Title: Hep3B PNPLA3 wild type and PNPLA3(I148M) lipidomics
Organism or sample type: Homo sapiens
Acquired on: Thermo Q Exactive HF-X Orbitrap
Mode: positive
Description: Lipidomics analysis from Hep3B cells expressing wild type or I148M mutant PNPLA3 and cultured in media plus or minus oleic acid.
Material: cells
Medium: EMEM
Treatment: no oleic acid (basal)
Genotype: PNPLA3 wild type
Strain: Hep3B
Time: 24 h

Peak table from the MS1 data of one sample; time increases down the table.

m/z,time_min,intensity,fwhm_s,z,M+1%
702.6522,11.71,9.6e5,18,-,-
726.2410,11.71,8.9e5,10,-,-
703.5415,11.72,7.6e5,6,-,-
816.5745,11.74,6.2e6,7,1,51
1485.1597,11.74,2.2e6,8,1,64
861.5439,11.74,1.1e6,9,-,-
774.5436,11.75,3.6e6,10,1,76
804.5528,11.75,3.3e6,10,1,55
1511.1764,11.75,3.1e6,8,1,80
791.5689,11.75,2.6e6,10,-,-
1473.1579,11.75,2.2e6,7,1,82
799.5488,11.75,1.3e6,7,-,-
1558.1027,11.75,1.0e6,11,1,85
797.6508,11.75,9.5e5,9,-,-
705.5251,11.75,7.4e5,9,-,-
753.5490,11.77,4.0e6,10,-,-
759.6999,11.77,3.0e6,14,-,-
615.5347,11.77,2.1e6,5,-,-
753.7161,11.77,1.6e6,12,-,-
892.5895,11.77,1.6e6,7,1,64
690.5414,11.77,1.4e6,10,-,-
753.2325,11.77,9.4e5,9,-,-
1565.1422,11.78,1.7e6,10,-,-
1591.1605,11.78,1.2e6,9,-,-
556.4412,11.78,7.4e5,18,-,-
1506.2215,11.79,5.3e6,9,1,75
214.4319,11.79,2.8e6,12,-,-
313.2738,11.79,1.8e6,7,-,-
760.7126,11.79,1.7e6,5,-,-
751.5997,11.79,1.7e6,11,-,-
886.6305,11.79,1.4e6,16,-,-
753.9876,11.79,1.2e6,10,-,-
1622.1318,11.79,1.0e6,5,-,-
1536.1802,11.79,8.5e5,4,-,-
777.6018,11.81,2.0e6,11,-,-
848.6171,11.81,1.0e6,19,-,-
1504.1308,11.82,2.1e6,16,1,113
1561.1883,11.82,1.6e6,10,-,-
826.5584,11.84,3.6e6,12,-,-
1555.1473,11.84,1.7e6,8,-,-
1573.1144,11.84,8.4e5,15,-,-
678.5076,11.84,5.9e5,8,-,-
1499.1755,11.85,5.5e6,9,1,74
1568.1622,11.85,3.7e6,10,1,94
1052.7077,11.85,2.5e6,9,1,67
822.5394,11.85,1.6e6,27,-,-
784.9877,11.85,1.3e6,13,-,-
1466.1117,11.85,9.0e5,8,-,-
1530.1480,11.87,5.8e6,10,1,90
1492.1297,11.87,2.7e6,11,1,89
1562.1925,11.87,1.5e6,10,-,-
732.5142,11.87,1.1e6,15,-,-
784.6507,11.88,4.0e6,10,-,-
1592.1615,11.88,2.1e6,13,1,103
818.6053,11.88,1.5e6,24,-,-
812.4981,11.88,7.6e5,6,-,-
820.6088,11.90,2.0e6,7,-,-
710.5593,11.90,1.2e6,4,-,-
746.9415,11.90,8.0e5,16,-,-
339.2890,11.91,4.0e6,12,1,23
791.0471,11.91,2.6e6,16,-,-
1556.1582,11.91,2.0e6,12,1,80
1554.1440,11.91,1.8e6,14,-,-
1495.1415,11.91,1.5e6,17,1,76
779.1903,11.91,1.4e6,12,-,-
1563.2035,11.91,1.2e6,13,-,-
1544.1520,11.91,9.7e5,15,-,-
801.9056,11.91,8.4e5,5,-,-
823.5434,11.91,7.7e5,14,-,-
830.5665,11.92,4.0e6,26,1,64
341.3049,11.92,3.8e6,11,-,-
794.5928,11.92,3.7e6,11,1,45
778.1988,11.92,2.7e6,13,-,-
740.6404,11.92,2.5e6,9,-,-
752.5708,11.92,2.4e6,12,-,-
570.5468,11.92,2.0e6,7,1,34
777.5639,11.92,1.7e6,10,1,69
1595.1793,11.92,1.5e6,11,-,-
852.5726,11.92,1.4e6,15,-,-
792.0628,11.92,1.4e6,15,-,-
741.6328,11.92,1.1e6,10,-,-
1618.1711,11.92,1.0e6,6,-,-
815.3473,11.92,1.0e6,9,-,-
827.5617,11.94,1.5e6,16,-,-
765.5248,11.94,9.0e5,3,-,-
703.5416,11.94,7.8e5,24,-,-
1550.1158,11.97,4.2e6,10,1,94
784.5174,11.97,2.4e6,18,-,-
214.4348,11.97,2.1e6,16,-,-
1488.0985,11.97,1.4e6,10,1,122
342.3083,11.97,9.8e5,11,-,-
685.2027,11.97,8.9e5,9,-,-
1512.0986,11.98,4.4e6,8,1,88
601.5188,11.98,4.2e6,9,1,44
1508.0691,11.98,2.4e6,7,1,92
1574.1175,11.98,1.4e6,10,1,86
367.3204,11.98,1.2e6,12,-,-
1558.0835,11.98,9.7e5,11,1,73
1532.0657,12.00,6.1e6,6,1,104
788.5160,12.00,3.8e6,3,-,-
1519.1444,12.00,3.1e6,11,1,76
563.5034,12.00,2.4e6,9,1,32
1524.0987,12.00,1.4e6,7,1,90
1470.0527,12.00,1.1e6,6,-,-
810.5106,12.00,1.0e6,6,-,-
773.6301,12.00,8.2e5,13,-,-
651.5352,12.00,6.5e5,12,-,-
653.5498,12.01,3.0e6,7,1,59
1655.1113,12.01,2.1e6,6,1,99
1538.1091,12.01,1.7e6,10,1,77
911.5625,12.01,1.6e6,7,1,67
760.3698,12.01,1.2e6,6,-,-
1498.0806,12.01,9.4e5,11,-,-
790.6061,12.01,6.6e5,12,-,-
930.6054,12.03,3.6e6,5,1,61
913.5774,12.03,1.3e6,5,-,-
1472.0624,12.03,8.4e5,6,-,-
800.5424,12.04,1.2e6,9,-,-
723.5648,12.04,6.9e5,7,-,-
790.5355,12.07,2.2e6,11,1,48
1515.1171,12.07,1.7e6,16,-,-
1541.1328,12.07,8.5e5,6,-,-
825.6096,12.07,4.8e5,13,-,-
818.5666,12.08,2.2e6,23,1,58
227.0701,12.08,1.1e6,56,-,-
582.5090,12.08,7.6e5,16,-,-
1496.0699,12.08,7.4e5,10,-,-
797.6510,12.08,6.0e5,20,-,-
589.5189,12.10,1.7e6,8,1,50
850.5590,12.10,1.3e6,8,-,-
777.6013,12.10,6.4e5,17,-,-
658.5393,12.10,5.0e5,23,-,-
692.5583,12.11,3.1e6,17,-,-
1502.1066,12.11,5.8e5,7,-,-
669.6206,12.11,5.1e5,8,-,-
1313.1057,12.11,4.8e5,7,-,-
792.5894,12.13,3.4e6,17,1,54
600.4677,12.13,1.1e6,25,-,-
282.2788,12.13,1.1e6,8,-,-
1522.0803,12.13,7.8e5,6,1,101
695.6443,12.13,7.3e5,4,-,-
802.5342,12.13,6.2e5,10,-,-
716.5569,12.14,2.2e6,25,-,-
1306.0632,12.14,1.1e6,7,1,107
644.4938,12.14,1.0e6,44,-,-
718.6454,12.14,9.9e5,26,-,-
1124.9770,12.14,8.2e5,7,1,72
723.5104,12.14,8.1e5,25,-,-
1564.1232,12.14,7.4e5,11,1,100
1370.0934,12.14,6.9e5,5,-,-
686.2016,12.14,5.1e5,12,-,-
713.6551,12.16,3.1e6,8,1,50
502.4980,12.16,2.9e6,6,1,36
703.6251,12.16,2.6e6,24,1,26
776.5172,12.16,1.9e6,5,1,60
824.6071,12.16,1.8e6,16,-,-
1344.0794,12.16,1.2e6,8,1,84
693.5614,12.16,1.2e6,17,-,-
1500.0953,12.16,9.6e5,12,1,93
688.5202,12.16,9.4e5,32,-,-
880.5905,12.16,8.4e5,5,-,-
571.4607,12.16,7.6e5,25,-,-
639.5339,12.16,7.1e5,6,-,-
765.5243,12.16,5.3e5,15,-,-
419.3152,12.16,5.2e5,20,-,-
613.5184,12.17,4.7e6,7,1,40
686.6271,12.17,4.1e6,31,-,-
264.2683,12.17,3.7e6,6,1,17
576.4751,12.17,3.1e6,6,1,28
582.5568,12.17,2.5e6,7,1,40
668.6168,12.17,1.2e6,23,-,-
1076.0309,12.17,1.2e6,5,1,58
684.2022,12.17,1.0e6,9,-,-
790.5909,12.17,5.1e5,10,-,-
1277.8078,12.17,5.0e5,4,-,-
849.6205,12.17,4.7e5,18,-,-
683.6081,12.18,1.7e6,26,-,-
657.5931,12.18,1.0e6,34,-,-
666.6011,12.18,7.5e5,27,-,-
526.5191,12.18,5.7e5,6,-,-
452.3942,12.18,5.2e5,22,-,-
864.5749,12.20,1.6e6,8,1,60
565.5190,12.20,1.1e6,7,-,-
1568.0825,12.20,9.7e5,4,1,48
693.6867,12.20,6.6e5,9,1,43
1078.7240,12.20,5.7e5,8,-,-
526.4311,12.21,1.7e6,29,-,-
717.5599,12.21,8.5e5,26,-,-
592.5376,12.21,8.3e5,18,-,-
805.5538,12.21,6.7e5,24,-,-
890.6552,12.21,5.1e5,4,-,-
767.6272,12.21,5.0e5,10,-,-
918.6065,12.23,1.7e6,6,1,57
641.5496,12.23,1.5e6,7,1,52
901.5773,12.23,5.2e5,6,-,-
1628.1088,12.24,1.2e6,7,1,87
512.4154,12.24,9.6e5,32,-,-
719.6489,12.24,5.6e5,13,-,-
585.4756,12.24,4.8e5,9,-,-
776.5440,12.26,5.2e6,13,1,43
702.6511,12.26,1.1e6,24,-,-
852.5077,12.26,6.7e5,11,-,-
1652.1056,12.26,5.0e5,7,-,-
886.6316,12.27,2.0e6,15,1,72
274.2738,12.27,1.6e6,27,-,-
858.5230,12.27,8.6e5,13,1,53
246.1011,12.27,7.9e5,38,-,-
684.6113,12.27,7.4e5,28,-,-
790.6046,12.27,6.0e5,5,-,-
527.4344,12.27,5.7e5,26,-,-
658.5095,12.29,1.6e6,21,-,-
617.5500,12.29,6.4e5,12,-,-
719.6074,12.29,6.0e5,9,1,65
665.6550,12.30,2.0e6,26,-,-
570.4572,12.30,1.9e6,35,-,-
591.5345,12.30,1.8e6,17,-,-
714.6583,12.30,1.5e6,9,-,-
729.6604,12.30,1.5e6,18,1,40
860.5390,12.30,9.1e5,15,1,43
695.6446,12.30,6.9e5,9,-,-
725.6868,12.30,5.1e5,11,-,-
681.6501,12.32,5.0e6,29,1,49
665.5982,12.32,1.2e6,31,-,-
313.3209,12.32,6.7e5,26,-,-
271.1513,12.32,4.9e5,11,-,-
614.4833,12.33,1.9e6,31,1,44
844.5840,12.33,1.9e6,8,1,60
687.6311,12.33,1.2e6,26,-,-
707.6047,12.33,1.1e6,22,1,62
672.5248,12.33,9.2e5,24,-,-
658.5956,12.33,7.6e5,21,-,-
438.3785,12.33,7.3e5,25,-,-
609.5265,12.33,6.0e5,14,-,-
352.2455,12.33,4.8e5,4,-,-
791.5704,12.33,4.7e5,13,-,-
745.6560,12.35,2.1e6,16,-,-
667.6132,12.35,1.7e6,28,-,-
702.5357,12.35,1.2e6,28,-,-
628.4989,12.35,1.1e6,21,-,-
608.5243,12.35,9.1e5,8,-,-
496.4203,12.35,8.3e5,25,-,-
613.4801,12.35,8.3e5,5,-,-
814.6055,12.35,5.3e5,7,-,-
723.6013,12.36,1.8e6,24,1,57
540.4466,12.36,1.1e6,39,-,-
666.6581,12.36,9.6e5,24,-,-
832.5820,12.38,5.6e6,29,1,53
820.5804,12.38,1.7e6,13,1,50
556.4416,12.38,1.2e6,26,-,-
784.5003,12.38,9.1e5,9,-,-
752.5205,12.38,5.9e5,6,-,-
584.4728,12.39,1.1e6,64,-,-
699.6031,12.39,1.0e6,34,-,-
823.5442,12.39,7.9e5,10,-,-
854.6369,12.39,5.6e5,12,-,-
663.6393,12.39,4.8e5,18,-,-
828.6217,12.40,1.1e6,45,-,-
784.6492,12.42,1.8e6,5,-,-
586.5168,12.42,1.6e6,4,-,-
784.6689,12.42,1.2e6,11,-,-
790.5345,12.42,1.0e6,6,-,-
848.5545,12.42,7.5e5,12,-,-
578.5225,12.42,5.3e5,18,-,-
589.5190,12.42,4.7e5,5,-,-
718.5736,12.43,4.8e6,17,1,46
731.6816,12.43,7.3e5,5,-,-
1209.7800,12.43,6.3e5,7,-,-
856.5817,12.45,5.1e6,5,1,46
770.5601,12.45,4.0e6,11,-,-
546.5238,12.45,3.0e6,5,1,38
858.5962,12.45,2.4e6,7,-,-
744.5883,12.45,1.2e6,15,1,41
757.6211,12.45,9.2e5,6,-,-
655.5655,12.47,5.2e6,5,1,46
564.5345,12.47,3.0e6,6,1,41
915.5947,12.47,2.0e6,7,1,51
826.5576,12.47,1.1e6,7,1,47
828.5733,12.47,9.8e5,6,-,-
752.5596,12.47,7.2e5,4,-,-
313.2733,12.47,5.4e5,5,-,-
772.5261,12.48,3.2e6,5,1,49
1568.1604,12.48,2.3e6,9,1,129
778.6075,12.48,1.7e6,5,-,-
1594.1785,12.48,1.2e6,7,-,-
1549.1222,12.48,1.1e6,3,-,-
728.7841,12.49,4.6e6,8,-,-
740.4239,12.49,4.4e6,8,-,-
1490.1098,12.49,2.3e6,3,1,97
601.5181,12.49,1.6e6,7,1,47
1477.1014,12.49,1.6e6,4,-,-
1465.1677,12.49,1.5e6,4,-,-
1476.1010,12.49,1.1e6,5,-,-
741.4402,12.51,1.9e6,10,-,-
1502.1169,12.51,1.8e6,9,1,125
746.0582,12.51,1.3e6,4,-,-
1516.1279,12.52,2.4e6,9,1,88
1529.1328,12.52,2.3e6,15,-,-
632.5245,12.52,1.2e6,7,-,-
735.9376,12.52,1.1e6,5,-,-
889.5802,12.54,3.9e6,5,1,52
1506.1391,12.54,2.6e6,3,2,99
1595.1763,12.54,1.6e6,7,1,130
1650.1616,12.54,1.3e6,7,-,-
734.6902,12.55,2.7e6,5,-,-
1526.1144,12.58,4.4e6,6,1,112
759.0678,12.59,1.7e6,10,-,-
1139.3590,12.59,1.5e6,11,-,-
767.7729,12.61,4.3e6,6,-,-
755.4775,12.61,4.1e6,7,-,-
1151.3644,12.61,2.4e6,12,2,106
1138.8571,12.61,2.2e6,10,-,-
844.5367,12.61,1.5e6,19,-,-
651.5349,12.62,4.9e6,7,1,61
760.9844,12.62,4.0e6,9,-,-
214.4332,12.62,3.8e6,19,-,-
1519.1465,12.62,3.1e6,15,-,-
1519.6471,12.62,2.3e6,6,-,-
864.6372,12.64,1.6e6,13,-,-
729.6056,12.64,1.3e6,6,-,-
1160.3503,12.64,1.1e6,8,-,-
760.7133,12.65,5.1e6,10,1,47
1531.6518,12.65,2.8e6,14,1,92
779.5582,12.65,1.9e6,17,2,120
302.7914,12.65,1.7e6,14,-,-
760.4332,12.67,3.1e6,18,3,101
1152.3667,12.67,2.5e6,15,-,-
765.5988,12.67,1.9e6,15,-,-
761.7589,12.67,1.4e6,15,-,-
1524.1754,12.68,3.7e6,15,-,-
1544.1532,12.68,2.6e6,15,1,85
728.6039,12.68,2.6e6,7,-,-
1542.1447,12.68,2.5e6,16,-,-
796.5735,12.68,2.0e6,8,-,-
313.2734,12.68,1.9e6,10,-,-
799.5436,12.68,1.8e6,17,-,-
1152.8671,12.68,1.4e6,11,-,-
910.6458,12.70,4.2e6,10,1,61
760.9543,12.70,3.2e6,8,1,52
771.5746,12.70,3.2e6,13,2,80
551.5032,12.70,2.0e6,7,1,54
1600.1500,12.70,1.8e6,5,1,84
1532.1540,12.71,3.7e6,10,-,-
783.6356,12.71,1.1e6,6,-,-
761.1965,12.73,1.7e6,4,-,-
812.5424,12.74,1.4e6,20,-,-
1543.1468,12.75,2.5e6,15,-,-
842.5802,12.75,2.3e6,8,-,-
1452.0990,12.75,1.9e6,17,-,-
1580.1608,12.75,1.0e6,8,-,-
820.5851,12.77,5.9e6,9,1,59
882.6066,12.77,5.8e6,7,1,55
798.5401,12.77,3.0e6,25,-,-
824.6154,12.77,2.0e6,25,1,48
890.5903,12.77,1.2e6,9,-,-
788.6502,12.77,1.1e6,8,-,-
750.5442,12.79,3.1e6,8,1,46
865.5790,12.79,2.6e6,7,-,-
1573.1931,12.79,2.1e6,16,-,-
761.9903,12.79,7.8e5,5,-,-
786.5152,12.80,3.2e6,20,-,-
1501.1016,12.80,1.6e6,7,-,-
707.5404,12.80,1.6e6,11,-,-
761.2035,12.80,1.4e6,4,-,-
740.5194,12.81,4.7e6,9,1,36
1453.1023,12.81,2.2e6,18,-,-
702.5344,12.81,1.2e6,13,-,-
786.1939,12.81,1.0e6,8,-,-
1462.0834,12.83,5.6e6,8,1,69
1569.1642,12.83,9.9e5,5,-,-
1001.9042,12.84,2.2e6,5,-,-
804.6217,12.84,1.7e6,23,-,-
761.9644,12.84,8.1e5,6,-,-
699.6021,12.84,7.8e5,7,-,-
767.7657,12.86,3.1e6,13,-,-
1597.1970,12.86,2.2e6,12,-,-
793.0868,12.86,2.0e6,14,-,-
780.1912,12.86,2.0e6,15,-,-
767.5400,12.86,1.8e6,8,-,-
643.5650,12.86,1.4e6,6,-,-
1526.1119,12.86,1.3e6,10,-,-
683.6076,12.86,1.3e6,10,-,-
782.6085,12.86,1.1e6,8,-,-
794.1034,12.86,9.9e5,11,-,-
781.1810,12.86,9.5e5,10,-,-
738.6508,12.86,8.8e5,7,-,-
824.5566,12.86,8.8e5,6,-,-
920.6218,12.87,2.2e6,5,1,59
780.5545,12.87,2.0e6,18,1,59
786.6667,12.87,2.0e6,11,-,-
1488.0958,12.89,3.3e6,10,1,87
628.4996,12.89,8.9e5,5,-,-
766.5354,12.90,4.4e6,9,-,-
1531.1456,12.90,3.0e6,22,-,-
1596.1932,12.90,2.1e6,10,-,-
537.5348,12.90,2.1e6,12,-,-
832.5818,12.92,5.1e6,8,1,51
1570.1784,12.92,4.6e6,10,1,103
665.6553,12.92,1.0e6,10,-,-
866.5886,12.93,6.2e6,8,1,55
803.8953,12.93,1.4e6,11,-,-
